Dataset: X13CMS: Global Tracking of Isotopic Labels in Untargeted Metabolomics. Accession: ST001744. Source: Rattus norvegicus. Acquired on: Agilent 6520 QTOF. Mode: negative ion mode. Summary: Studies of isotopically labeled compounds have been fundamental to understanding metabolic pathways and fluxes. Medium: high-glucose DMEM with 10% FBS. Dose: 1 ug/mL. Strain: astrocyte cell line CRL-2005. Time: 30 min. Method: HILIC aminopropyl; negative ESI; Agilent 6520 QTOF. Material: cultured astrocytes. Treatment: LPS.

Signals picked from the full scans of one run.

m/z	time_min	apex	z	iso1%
488.822	24.20	2.6e3	-	-
404.860	24.22	3.6e3	-	-
600.778	24.22	2.9e3	-	-
248.959	24.23	6.5e3	-	-
298.882	24.23	2.6e3	-	-
370.049	24.25	4.8e3	-	-
282.905	24.25	3.6e3	-	-
180.972	24.27	1.0e4	-	-
448.833	24.27	4.4e3	-	-
584.798	24.27	2.9e3	-	-
432.855	24.28	5.0e3	-	-
336.874	24.28	4.7e3	-	-
516.818	24.28	4.6e3	-	-
532.797	24.28	3.2e3	-	-
236.938	24.28	3.1e3	-	-
420.836	24.28	3.1e3	-	-
366.868	24.28	3.0e3	-	-
386.024	24.30	3.3e3	-	-
464.813	24.30	2.4e3	-	-
212.920	24.31	7.2e3	-	-
320.898	24.31	3.5e3	-	-
91.005	24.33	5.7e3	-	-
668.762	24.33	2.5e3	-	-
683.263	24.33	2.4e3	-	-
130.958	24.34	1.1e4	-	-
140.985	24.34	5.5e3	-	-
113.988	24.34	5.4e3	-	-
332.919	24.34	5.3e3	-	-
416.880	24.34	3.2e3	-	-
46.003	24.36	3.1e3	-	-
116.071	24.38	3.1e3	-	-
103.040	24.39	1.2e4	-	-
284.142	24.41	5.3e3	-	-
515.892	24.42	3.0e3	-	-
531.870	24.44	2.7e3	-	-
256.080	24.44	2.5e3	-	-
447.906	24.45	4.6e3	-	-
363.944	24.47	8.5e3	-	-
279.982	24.47	8.3e3	-	-
347.969	24.47	6.6e3	-	-
431.930	24.47	4.9e3	-	-
415.954	24.47	2.6e3	-	-
218.003	24.47	2.5e3	-	-
264.007	24.48	6.2e3	-	-
295.957	24.48	5.3e3	-	-
379.918	24.48	5.0e3	-	-
317.938	24.48	3.5e3	-	-
331.993	24.48	2.4e3	-	-
185.993	24.50	9.9e3	-	-
233.977	24.50	4.5e3	-	-
514.964	24.50	3.2e3	-	-
201.967	24.52	8.4e3	-	-
431.003	24.52	4.4e3	-	-
187.990	24.52	3.9e3	-	-
530.945	24.52	3.4e3	-	-
462.954	24.52	3.3e3	-	-
249.952	24.52	2.7e3	-	-
352.989	24.52	2.4e3	-	-
446.979	24.53	6.1e3	-	-
530.938	24.53	3.5e3	-	-
445.942	24.55	2.6e3	-	-
378.992	24.56	6.5e3	-	-
377.960	24.56	4.2e3	-	-
210.961	24.56	3.9e3	-	-
400.973	24.56	2.5e3	-	-
347.044	24.58	5.1e3	-	-
130.086	24.58	3.9e3	-	-
308.940	24.58	3.1e3	-	-
256.021	24.59	5.5e3	-	-
203.964	24.59	3.5e3	-	-
240.953	24.59	2.7e3	-	-
144.974	24.61	4.9e3	-	-
447.051	24.61	2.8e3	-	-
292.963	24.61	2.6e3	-	-
544.957	24.61	2.5e3	-	-
143.978	24.61	2.4e3	-	-
296.034	24.62	9.2e3	-	-
363.018	24.62	7.3e3	-	-
309.973	24.62	3.6e3	-	-
361.981	24.62	3.3e3	-	-
476.969	24.62	2.9e3	-	-
393.945	24.62	2.4e3	-	-
257.068	24.64	1.3e4	-	-
530.014	24.64	4.2e3	-	-
462.027	24.66	8.1e3	-	-
597.075	24.66	2.9e3	-	-
514.040	24.66	2.7e3	-	-
446.053	24.67	1.1e4	-	-
150.016	24.67	6.7e3	-	-
297.031	24.67	6.7e3	-	-
460.994	24.67	4.7e3	-	-
332.986	24.67	2.4e3	-	-
240.047	24.69	9.4e3	-	-
293.997	24.69	5.6e3	-	-
165.990	24.69	4.8e3	-	-
278.023	24.69	4.1e3	-	-
354.120	24.69	2.8e3	-	-
280.060	24.72	1.0e4	1	19
430.081	24.72	4.5e3	-	-
613.047	24.72	4.4e3	-	-
